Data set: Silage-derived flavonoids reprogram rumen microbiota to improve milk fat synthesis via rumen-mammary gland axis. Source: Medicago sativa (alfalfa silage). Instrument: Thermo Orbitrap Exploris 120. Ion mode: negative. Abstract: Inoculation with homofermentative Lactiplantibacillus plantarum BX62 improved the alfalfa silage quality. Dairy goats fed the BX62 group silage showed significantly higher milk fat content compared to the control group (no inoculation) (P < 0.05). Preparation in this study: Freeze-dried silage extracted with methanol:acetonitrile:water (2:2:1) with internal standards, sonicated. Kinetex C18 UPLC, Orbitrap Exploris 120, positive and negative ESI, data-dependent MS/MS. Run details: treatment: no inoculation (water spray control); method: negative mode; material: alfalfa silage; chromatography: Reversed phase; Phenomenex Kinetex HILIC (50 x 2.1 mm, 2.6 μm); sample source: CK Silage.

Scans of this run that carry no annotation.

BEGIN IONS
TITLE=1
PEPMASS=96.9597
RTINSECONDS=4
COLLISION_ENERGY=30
96.9597 100
78.9588 6
END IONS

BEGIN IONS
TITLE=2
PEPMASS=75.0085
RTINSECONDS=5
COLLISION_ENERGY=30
75.0085 100
72.9929 2
END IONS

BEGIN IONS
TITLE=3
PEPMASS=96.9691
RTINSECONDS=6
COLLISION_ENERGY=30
78.9588 100
END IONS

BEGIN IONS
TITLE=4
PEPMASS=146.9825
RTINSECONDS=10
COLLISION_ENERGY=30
61.9881 100
89.0241 28
59.0137 4
146.9831 3
END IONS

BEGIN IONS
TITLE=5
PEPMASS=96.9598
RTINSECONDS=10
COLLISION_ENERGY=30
96.9598 100
78.9588 6
END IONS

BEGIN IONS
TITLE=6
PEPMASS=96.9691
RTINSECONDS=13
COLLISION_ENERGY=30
78.9588 100
END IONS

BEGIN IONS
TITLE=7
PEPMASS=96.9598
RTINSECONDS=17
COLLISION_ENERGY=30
96.9598 100
78.9588 7
END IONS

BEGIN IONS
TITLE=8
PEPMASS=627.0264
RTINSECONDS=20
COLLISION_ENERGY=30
201.0246 100
343.0354 42
202.0263 11
344.0371 7
203.0224 3
END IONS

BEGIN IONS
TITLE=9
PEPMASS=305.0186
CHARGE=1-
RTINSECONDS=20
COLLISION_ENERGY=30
61.9881 100
161.0116 46
161.9889 40
160.0158 19
59.0136 15
203.0224 13
204.0018 9
162.9915 9
159.0145 9
162.0144 7
202.0265 6
163.9861 6
204.0286 3
END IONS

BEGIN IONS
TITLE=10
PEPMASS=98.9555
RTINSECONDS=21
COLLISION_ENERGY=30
98.9558 100
71.0136 1
55.0187 1
END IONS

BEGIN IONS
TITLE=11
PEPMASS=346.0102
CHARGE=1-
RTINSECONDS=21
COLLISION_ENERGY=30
203.0225 100
202.0265 48
59.0137 41
227.9992 30
206.0083 27
203.9957 22
61.9882 22
204.0273 22
189.9756 19
201.0252 15
176.9804 12
214.0200 11
249.0553 6
204.9963 6
159.0326 5
205.0272 5
60.0172 5
205.9884 4
END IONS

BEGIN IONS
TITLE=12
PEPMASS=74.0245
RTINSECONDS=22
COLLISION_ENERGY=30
74.0245 100
72.9929 1
73.0293 1
END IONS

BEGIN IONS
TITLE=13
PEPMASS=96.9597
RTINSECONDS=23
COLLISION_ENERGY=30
96.9598 100
78.9588 7
69.0344 1
END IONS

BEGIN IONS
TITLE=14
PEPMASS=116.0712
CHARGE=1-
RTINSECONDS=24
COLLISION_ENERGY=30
116.0712 100
74.0245 1
END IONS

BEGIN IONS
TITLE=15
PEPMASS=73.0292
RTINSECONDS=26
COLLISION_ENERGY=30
73.0292 100
END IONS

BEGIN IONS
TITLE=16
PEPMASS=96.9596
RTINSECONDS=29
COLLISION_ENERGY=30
96.9598 100
78.9588 7
END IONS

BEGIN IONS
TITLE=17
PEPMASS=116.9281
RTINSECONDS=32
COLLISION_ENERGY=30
73.0293 100
99.0085 11
END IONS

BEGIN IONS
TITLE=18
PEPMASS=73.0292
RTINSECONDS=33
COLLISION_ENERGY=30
73.0293 100
72.9931 1
END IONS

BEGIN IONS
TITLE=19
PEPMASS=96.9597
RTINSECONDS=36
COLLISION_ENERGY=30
96.9598 100
78.9588 8
END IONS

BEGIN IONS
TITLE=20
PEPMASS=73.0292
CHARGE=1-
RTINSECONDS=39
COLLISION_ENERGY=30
73.0292 100
44.9980 1
END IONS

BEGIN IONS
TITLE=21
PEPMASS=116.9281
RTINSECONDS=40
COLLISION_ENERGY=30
73.0293 100
99.0085 11
116.9283 9
END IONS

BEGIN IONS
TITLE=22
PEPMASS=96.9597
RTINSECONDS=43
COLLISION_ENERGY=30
96.9598 100
78.9588 6
END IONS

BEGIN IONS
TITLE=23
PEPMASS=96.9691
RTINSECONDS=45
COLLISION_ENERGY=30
78.9588 100
69.0344 8
END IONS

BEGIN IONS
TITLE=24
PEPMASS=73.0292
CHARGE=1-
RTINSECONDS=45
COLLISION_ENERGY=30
73.0293 100
44.9981 3
END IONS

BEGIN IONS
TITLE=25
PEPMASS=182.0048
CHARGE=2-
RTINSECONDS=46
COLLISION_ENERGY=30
95.9519 100
152.0109 94
182.0049 61
108.0213 46
79.9571 45
96.9597 22
163.0394 15
153.0178 13
138.0554 12
135.0447 10
109.0298 9
119.0500 5
121.0290 5
166.0264 4
137.0239 3
END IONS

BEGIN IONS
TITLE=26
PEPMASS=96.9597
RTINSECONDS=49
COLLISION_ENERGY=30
96.9598 100
78.9588 7
69.0344 1
END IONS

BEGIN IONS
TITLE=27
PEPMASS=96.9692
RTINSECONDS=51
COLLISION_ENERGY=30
78.9588 100
69.0344 31
END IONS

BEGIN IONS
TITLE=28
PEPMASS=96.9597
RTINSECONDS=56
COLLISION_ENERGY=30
96.9598 100
78.9588 6
69.0344 1
END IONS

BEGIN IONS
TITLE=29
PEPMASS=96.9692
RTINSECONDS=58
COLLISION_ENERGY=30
78.9588 100
69.0344 16
END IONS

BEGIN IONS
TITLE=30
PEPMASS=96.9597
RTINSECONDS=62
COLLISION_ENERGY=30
96.9598 100
78.9588 6
69.0344 1
END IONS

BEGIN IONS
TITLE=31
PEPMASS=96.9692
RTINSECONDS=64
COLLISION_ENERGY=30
78.9588 100
69.0344 18
END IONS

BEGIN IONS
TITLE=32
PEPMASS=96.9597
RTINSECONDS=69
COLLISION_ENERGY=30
96.9597 100
78.9588 8
69.0344 1
END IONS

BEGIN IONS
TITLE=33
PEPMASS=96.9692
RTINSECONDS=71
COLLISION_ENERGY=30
78.9588 100
69.0344 21
END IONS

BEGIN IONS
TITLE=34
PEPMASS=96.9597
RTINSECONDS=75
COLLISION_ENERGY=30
96.9598 100
78.9588 8
69.0344 1
END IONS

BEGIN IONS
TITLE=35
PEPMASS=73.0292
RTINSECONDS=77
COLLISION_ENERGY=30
73.0293 100
44.9981 22
END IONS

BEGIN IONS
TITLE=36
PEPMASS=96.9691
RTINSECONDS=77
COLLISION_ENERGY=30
78.9588 100
69.0344 10
END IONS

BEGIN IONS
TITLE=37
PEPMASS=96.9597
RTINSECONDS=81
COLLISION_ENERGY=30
96.9598 100
78.9588 8
69.0344 1
END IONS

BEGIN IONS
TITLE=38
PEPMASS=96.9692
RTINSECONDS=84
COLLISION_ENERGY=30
78.9588 100
END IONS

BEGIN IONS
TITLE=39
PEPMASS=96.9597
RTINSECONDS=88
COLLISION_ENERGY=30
96.9598 100
78.9588 8
END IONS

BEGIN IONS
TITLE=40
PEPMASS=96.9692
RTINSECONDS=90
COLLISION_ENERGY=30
78.9588 100
END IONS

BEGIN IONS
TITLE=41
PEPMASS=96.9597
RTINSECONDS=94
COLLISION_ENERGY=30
96.9598 100
78.9588 8
END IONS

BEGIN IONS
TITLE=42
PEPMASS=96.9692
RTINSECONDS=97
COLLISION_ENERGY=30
78.9588 100
END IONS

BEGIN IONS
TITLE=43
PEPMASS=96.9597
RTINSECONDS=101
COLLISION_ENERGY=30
96.9598 100
78.9588 8
END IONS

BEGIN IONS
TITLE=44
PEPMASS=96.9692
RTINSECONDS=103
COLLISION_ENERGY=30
78.9588 100
END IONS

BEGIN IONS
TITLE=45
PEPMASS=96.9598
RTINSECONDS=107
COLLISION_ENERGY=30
96.9598 100
78.9588 8
END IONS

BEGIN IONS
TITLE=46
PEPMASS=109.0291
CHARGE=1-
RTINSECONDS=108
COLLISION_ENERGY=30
109.0291 100
66.0346 1
END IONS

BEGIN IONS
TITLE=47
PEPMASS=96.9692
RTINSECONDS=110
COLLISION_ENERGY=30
78.9588 100
END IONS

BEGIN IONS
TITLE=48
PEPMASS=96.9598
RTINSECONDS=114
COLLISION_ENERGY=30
96.9598 100
78.9588 8
END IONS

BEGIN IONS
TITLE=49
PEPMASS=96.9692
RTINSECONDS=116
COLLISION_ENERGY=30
78.9588 100
END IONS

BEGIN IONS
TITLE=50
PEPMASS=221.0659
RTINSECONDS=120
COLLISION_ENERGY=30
133.0688 100
134.0722 10
135.0643 4
END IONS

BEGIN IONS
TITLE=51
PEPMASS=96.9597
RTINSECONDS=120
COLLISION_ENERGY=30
96.9598 100
78.9588 8
END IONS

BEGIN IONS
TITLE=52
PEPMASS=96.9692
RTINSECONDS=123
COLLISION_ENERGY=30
78.9588 100
END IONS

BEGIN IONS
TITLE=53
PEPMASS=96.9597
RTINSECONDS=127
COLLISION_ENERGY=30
96.9598 100
78.9588 8
END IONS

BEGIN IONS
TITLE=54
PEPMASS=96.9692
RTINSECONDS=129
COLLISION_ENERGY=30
78.9588 100
END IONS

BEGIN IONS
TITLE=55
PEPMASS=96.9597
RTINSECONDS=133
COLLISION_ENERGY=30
96.9598 100
78.9588 9
END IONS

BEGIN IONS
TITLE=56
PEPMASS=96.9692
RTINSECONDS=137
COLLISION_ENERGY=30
78.9588 100
END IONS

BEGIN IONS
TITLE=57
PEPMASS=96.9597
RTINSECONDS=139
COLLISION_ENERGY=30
96.9598 100
78.9588 10
END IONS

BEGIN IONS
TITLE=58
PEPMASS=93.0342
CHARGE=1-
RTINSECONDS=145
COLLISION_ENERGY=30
93.0342 100
92.0502 1
END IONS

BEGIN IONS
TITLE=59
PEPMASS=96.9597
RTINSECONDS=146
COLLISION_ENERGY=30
96.9598 100
78.9588 9
END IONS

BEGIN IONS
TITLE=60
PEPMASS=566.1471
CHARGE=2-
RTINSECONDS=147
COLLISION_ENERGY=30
127.0397 100
199.0242 98
727.1906 94
175.0240 85
155.0346 72
139.0031 71
217.0352 47
709.1810 42
145.0501 42
173.0451 36
387.0912 34
421.1233 34
514.1240 32
303.0722 31
728.1937 29
157.0138 27
215.0828 26
125.0237 22
END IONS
